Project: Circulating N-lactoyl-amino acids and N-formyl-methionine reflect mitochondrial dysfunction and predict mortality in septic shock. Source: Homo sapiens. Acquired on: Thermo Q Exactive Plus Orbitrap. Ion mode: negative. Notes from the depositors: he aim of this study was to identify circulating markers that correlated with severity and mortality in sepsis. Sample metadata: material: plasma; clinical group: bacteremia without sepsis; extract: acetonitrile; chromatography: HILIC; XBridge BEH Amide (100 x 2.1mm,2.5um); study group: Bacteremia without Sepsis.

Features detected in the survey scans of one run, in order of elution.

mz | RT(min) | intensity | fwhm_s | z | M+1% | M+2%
408.069 | 1.78 | 5.5e5 | 14 | 1 | 26 | -
214.033 | 1.78 | 1.2e5 | 8 | - | - | -
129.031 | 1.78 | 9.1e4 | 15 | - | - | -
510.072 | 1.78 | 7.1e4 | 7 | - | - | -
819.552 | 1.78 | 6.9e4 | 13 | - | - | -
426.214 | 1.78 | 6.4e4 | 9 | - | - | -
120.038 | 1.78 | 3.0e4 | 54 | - | - | -
191.056 | 1.78 | 3.0e4 | 8 | - | - | -
691.153 | 1.80 | 4.6e5 | 6 | 1 | 28 | -
281.101 | 1.80 | 2.2e5 | 8 | - | - | -
526.315 | 1.80 | 1.9e5 | 7 | 1 | 33 | -
180.055 | 1.80 | 9.5e4 | 8 | - | - | -
162.940 | 1.80 | 6.2e4 | 9 | - | - | -
462.976 | 1.80 | 4.4e4 | 7 | - | - | -
843.659 | 1.80 | 3.7e4 | 23 | - | - | -
99.045 | 1.80 | 3.5e4 | 37 | - | - | -
263.023 | 1.80 | 3.2e4 | 8 | - | - | -
129.006 | 1.82 | 2.6e5 | 6 | - | - | -
430.051 | 1.82 | 2.2e5 | 10 | 1 | 26 | -
444.998 | 1.82 | 2.2e5 | 8 | 1 | 23 | -
461.997 | 1.82 | 1.5e5 | 8 | - | - | -
203.997 | 1.82 | 1.5e5 | 11 | - | - | -
885.550 | 1.82 | 1.5e5 | 6 | - | - | -
216.078 | 1.82 | 1.0e5 | 14 | - | - | -
450.263 | 1.82 | 9.9e4 | 8 | - | - | -
153.019 | 1.82 | 7.4e4 | 20 | - | - | -
527.068 | 1.82 | 7.3e4 | 5 | - | - | -
216.034 | 1.82 | 6.9e4 | 14 | - | - | -
459.007 | 1.82 | 6.0e4 | 12 | - | - | -
460.100 | 1.82 | 5.9e4 | 5 | - | - | -
461.004 | 1.82 | 5.8e4 | 12 | - | - | -
166.015 | 1.82 | 5.3e4 | 21 | - | - | -
525.070 | 1.82 | 5.0e4 | 6 | - | - | -
743.085 | 1.82 | 5.0e4 | 6 | - | - | -
871.691 | 1.82 | 4.9e4 | 6 | - | - | -
461.124 | 1.82 | 4.7e4 | 7 | - | - | -
425.124 | 1.82 | 4.4e4 | 5 | - | - | -
398.124 | 1.82 | 3.6e4 | 8 | - | - | -
331.084 | 1.82 | 3.5e4 | 12 | - | - | -
439.374 | 1.82 | 3.4e4 | 14 | - | - | -
